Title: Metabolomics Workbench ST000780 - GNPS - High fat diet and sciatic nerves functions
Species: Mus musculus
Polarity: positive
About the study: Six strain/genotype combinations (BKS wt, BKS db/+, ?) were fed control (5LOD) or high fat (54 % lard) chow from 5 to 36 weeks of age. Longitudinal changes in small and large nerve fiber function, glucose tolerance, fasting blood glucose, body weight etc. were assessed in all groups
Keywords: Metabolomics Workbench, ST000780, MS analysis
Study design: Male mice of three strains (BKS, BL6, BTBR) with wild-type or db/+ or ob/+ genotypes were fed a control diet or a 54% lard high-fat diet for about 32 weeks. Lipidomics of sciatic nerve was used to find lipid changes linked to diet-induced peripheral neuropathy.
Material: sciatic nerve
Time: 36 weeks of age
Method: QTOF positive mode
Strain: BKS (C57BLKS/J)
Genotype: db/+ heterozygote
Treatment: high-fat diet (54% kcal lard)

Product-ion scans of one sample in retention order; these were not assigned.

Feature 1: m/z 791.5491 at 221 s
791.542	999
755.569	242
681.531	215
663.515	151
606.552	71
605.549	12
489.311	21
433.279	6
433.238	76
415.273	98
397.262	117
379.251	7
341.236	31
323.226	190

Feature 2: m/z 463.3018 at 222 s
463.298	161
446.118	131
403.297	31
403.277	124
381.300	999
342.016	43
329.243	99
147.061	28
104.993	76

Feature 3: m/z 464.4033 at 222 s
447.294	35
447.105	23
446.297	149
429.371	736
429.093	34
382.317	22
382.300	84
381.310	29
347.284	48
343.019	41
341.026	41
327.227	53
310.306	71
292.297	158
184.078	45
166.058	19
165.091	999
137.095	26
124.998	74
119.084	12
84.082	17

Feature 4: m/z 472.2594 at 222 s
472.261	999
470.754	57
454.240	206
412.246	79
412.232	106
356.213	37
341.308	289
338.198	700
240.095	40
205.998	309
145.967	110

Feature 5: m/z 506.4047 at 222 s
506.411	586
489.398	153
489.350	127
471.367	999
397.329	912
359.314	441
355.292	65
355.281	130
341.304	738
285.285	39
267.264	75
187.107	47
123.116	19
113.064	24
57.036	135

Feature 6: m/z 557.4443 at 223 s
557.442	769
433.277	14
416.387	15
415.272	156
397.265	28
378.788	12
378.289	999
377.081	33
341.305	38
341.231	33
323.226	283
245.159	93
223.050	51
131.003	30
112.030	12

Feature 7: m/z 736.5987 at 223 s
736.599	95
557.946	29
557.442	699
415.272	59
397.260	14
378.793	35
378.349	260
378.290	999
377.346	421
377.086	13
376.341	272
361.321	409
360.319	739
359.316	477
359.175	21
343.311	263
342.308	487
341.305	389
341.240	13
323.225	78
286.284	11
285.275	16
269.275	35
268.272	88
267.268	102
250.264	11
245.159	69
223.049	12

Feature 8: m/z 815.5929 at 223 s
815.592	868
755.567	394
681.532	109
663.517	89
489.302	13
475.300	13
457.283	999
415.271	61
397.265	101
341.236	40
323.225	245

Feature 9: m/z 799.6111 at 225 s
799.615	290
739.594	656
726.251	12
721.581	11
665.551	237
647.544	52
459.319	15
448.207	12
441.986	47
441.439	11
441.306	999
441.260	36
440.979	146
423.296	45
399.301	96
381.299	113
355.875	33
341.301	15
307.243	16
175.045	51

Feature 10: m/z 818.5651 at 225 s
818.565	999
758.569	10
756.571	33
755.570	45
682.545	12
681.529	21
663.529	17
577.415	7
478.267	11
460.258	657
459.285	14
458.283	10
457.284	7
415.278	16
397.261	51
341.236	20
323.226	157

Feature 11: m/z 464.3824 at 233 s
464.386	999
462.805	5
447.384	38
447.109	11
446.306	22
431.086	8
429.366	91
429.095	10
429.080	10
423.321	61
404.288	56
390.276	15
382.303	264
381.298	18
355.326	21
343.014	12
330.243	20
326.979	5
310.309	39
292.301	31
205.123	13
184.073	56
166.059	8
165.092	150
124.999	43
104.993	22
86.099	23
60.083	9

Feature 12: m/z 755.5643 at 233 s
755.571	999
695.431	16
681.574	8
681.539	246
663.530	187
663.503	49
607.506	7
592.295	11
591.301	26
591.274	37
561.384	11
561.339	37
561.320	31
517.234	7
489.316	22
489.289	13
415.277	187
397.270	360
397.232	15
379.259	15
379.209	15
341.239	31
323.227	258
201.052	6
195.035	15
149.031	7
116.967	7
59.064	19

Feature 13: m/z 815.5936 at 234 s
815.588	999
755.571	443
681.538	115
663.540	40
663.518	46
489.320	13
475.299	10
457.284	965
439.271	22
415.273	63
397.263	75
341.237	25
323.227	270
184.074	44

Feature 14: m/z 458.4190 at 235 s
458.416	372
456.840	13
441.373	18
441.314	30
423.372	13
423.335	10
423.285	13
398.269	64
398.006	12
382.362	13
342.238	64
324.228	567
323.227	173
323.183	15
295.180	15
195.035	19
100.113	999
83.087	55
55.057	14

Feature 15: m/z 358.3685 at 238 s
358.367	999
341.094	178
340.354	65
274.984	8
265.059	13
256.964	29
229.037	17
165.074	8
152.061	12
106.087	12
91.054	7
88.077	10
70.067	9

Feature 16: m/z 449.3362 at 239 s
449.338	999
368.332	207
195.036	160
116.966	124
100.110	40
59.063	953

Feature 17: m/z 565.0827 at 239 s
565.087	53
548.218	17
371.055	999
353.047	49
329.007	203
310.993	59
294.998	54
286.959	25
268.948	79
252.953	24
195.035	381
161.032	35
159.010	14
116.967	47

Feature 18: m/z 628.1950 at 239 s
628.195	534
611.193	16
611.165	35
593.162	38
593.140	25
577.149	13
519.139	17
445.118	211
429.089	146
389.108	13
374.892	16
371.102	999
359.033	17
355.070	860
341.018	189
324.987	15
299.067	13
297.081	63
285.015	26
281.051	240
267.000	184
241.075	27
225.046	12
223.064	211
207.030	53
149.044	20
147.065	15
73.049	20

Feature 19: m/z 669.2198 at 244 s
669.227	999
609.125	67
195.033	19
59.063	364

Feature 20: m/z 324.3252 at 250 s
324.324	999
307.311	48
307.297	24
307.283	72
289.285	116
279.090	137
176.159	73
123.120	61
113.062	58
109.099	29
98.976	82
83.087	19
81.069	37
71.090	69

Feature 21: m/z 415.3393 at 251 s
398.302	479
354.911	226
353.246	226
341.299	999
338.306	805
303.082	941
295.191	206
294.932	774
267.268	147
232.982	138
221.095	268
221.080	268
195.032	168
139.110	142
131.076	481
119.083	590
111.126	190
78.038	53
59.064	254

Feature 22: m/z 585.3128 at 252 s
585.312	135
481.299	12
479.256	19
423.303	53
389.231	22
310.316	15
196.041	16
195.036	999
134.978	16
116.968	135

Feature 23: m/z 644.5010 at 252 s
644.494	621
635.901	89
627.399	74
591.447	11
584.233	43
571.400	32
545.391	250
545.365	31
527.407	41
527.382	264
467.381	38
415.336	999
338.308	155
267.262	14
253.089	94
195.039	29
177.113	18
149.073	47
117.090	34

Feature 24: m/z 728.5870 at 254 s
728.577	999
711.583	21
711.551	78
710.566	9
693.548	9
587.535	52
548.508	16
390.276	84
341.343	10
339.290	165
338.346	12
292.304	9
264.271	13
177.109	11
149.024	15
133.083	23
89.062	12

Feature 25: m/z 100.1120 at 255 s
100.114	575
83.088	820
71.955	11
55.057	999
53.042	23

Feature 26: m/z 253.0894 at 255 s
253.089	116
195.036	999
152.989	13
134.978	46
116.969	553
114.952	17
88.938	25
59.063	379

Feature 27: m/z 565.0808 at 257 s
565.078	232
424.380	120
423.392	54
371.053	999
353.044	49
329.009	336
310.988	23
268.955	11
253.088	21
195.034	397
159.014	25
116.969	87

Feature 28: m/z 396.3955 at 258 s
396.390	234
379.237	58
379.210	347
361.350	13
361.200	65
353.367	19
336.336	34
336.086	19
333.279	25
309.054	20
309.043	72
267.088	37
261.153	127
249.087	162
195.035	14
159.103	13
149.023	999
121.026	19
119.070	69
113.132	39
101.060	87
100.110	18
71.089	51
59.063	358
57.072	44
55.058	35

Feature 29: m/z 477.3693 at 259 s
477.375	999
417.152	87
417.016	87
416.987	87
395.320	64
395.308	21
384.138	42
310.930	56
221.082	16
196.059	30
195.035	214
59.063	331

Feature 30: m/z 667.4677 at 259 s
667.464	999
607.344	93
607.248	70
545.093	53
431.394	71
389.064	56
195.037	61
59.061	105
